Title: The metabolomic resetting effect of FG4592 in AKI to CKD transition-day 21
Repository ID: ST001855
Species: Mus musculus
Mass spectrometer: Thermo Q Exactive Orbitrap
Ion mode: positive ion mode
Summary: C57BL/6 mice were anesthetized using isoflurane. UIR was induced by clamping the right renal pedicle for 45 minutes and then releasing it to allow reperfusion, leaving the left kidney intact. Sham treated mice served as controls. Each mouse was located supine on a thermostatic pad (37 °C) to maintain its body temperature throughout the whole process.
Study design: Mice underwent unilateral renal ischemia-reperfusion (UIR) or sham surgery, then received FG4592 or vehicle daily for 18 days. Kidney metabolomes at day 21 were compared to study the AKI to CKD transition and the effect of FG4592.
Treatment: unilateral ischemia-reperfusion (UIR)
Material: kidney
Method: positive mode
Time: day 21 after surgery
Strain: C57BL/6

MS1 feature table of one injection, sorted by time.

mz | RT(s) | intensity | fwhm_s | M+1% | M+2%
293.2 | 413 | 2.0e6 | 5 | - | -
710.1 | 413 | 1.7e6 | 13 | - | -
709.8 | 413 | 1.2e6 | 8 | 26 | -
585.4 | 413 | 1.2e6 | 5 | - | -
621.3 | 413 | 6.4e5 | 11 | - | -
144.1 | 413 | 6.1e5 | 16 | - | -
709.6 | 413 | 6.0e5 | 8 | 54 | -
828.4 | 413 | 5.9e5 | 13 | - | -
621.7 | 413 | 3.1e5 | 13 | - | -
733.4 | 413 | 2.6e5 | 8 | - | -
679.4 | 413 | 2.4e5 | 9 | - | -
606.7 | 413 | 2.4e5 | 8 | - | -
733.1 | 413 | 2.4e5 | 9 | - | -
621.1 | 413 | 2.2e5 | 9 | - | -
185.1 | 413 | 2.1e5 | 17 | - | -
660.9 | 413 | 2.0e5 | 6 | - | -
621.8 | 413 | 1.8e5 | 9 | - | -
175.1 | 415 | 3.1e6 | 5 | - | -
574.9 | 415 | 1.4e6 | 6 | - | -
264.2 | 415 | 1.1e6 | 5 | - | -
283.2 | 415 | 5.1e5 | 8 | - | -
717.9 | 415 | 4.5e5 | 5 | - | -
197.1 | 415 | 4.5e5 | 6 | - | -
527.4 | 415 | 4.2e5 | 5 | - | -
678.9 | 415 | 2.8e5 | 9 | - | -
264.7 | 415 | 2.6e5 | 6 | - | -
574.5 | 417 | 2.5e6 | 6 | - | -
574.7 | 417 | 2.1e6 | 6 | - | -
574.3 | 417 | 1.7e6 | 6 | 42 | -
456.8 | 417 | 1.6e6 | 6 | - | -
456.7 | 417 | 1.1e6 | 6 | - | -
144.1 | 417 | 7.7e5 | 6 | - | -
628.3 | 417 | 3.2e5 | 8 | - | -
628.0 | 417 | 2.6e5 | 9 | - | -
678.3 | 417 | 2.6e5 | 8 | - | -
169.1 | 417 | 2.5e5 | 6 | - | -
140.1 | 417 | 2.3e5 | 11 | - | -
100.1 | 417 | 1.9e5 | 14 | - | -
146.1 | 418 | 5.2e5 | 16 | - | -
237.2 | 418 | 2.9e5 | 17 | - | -
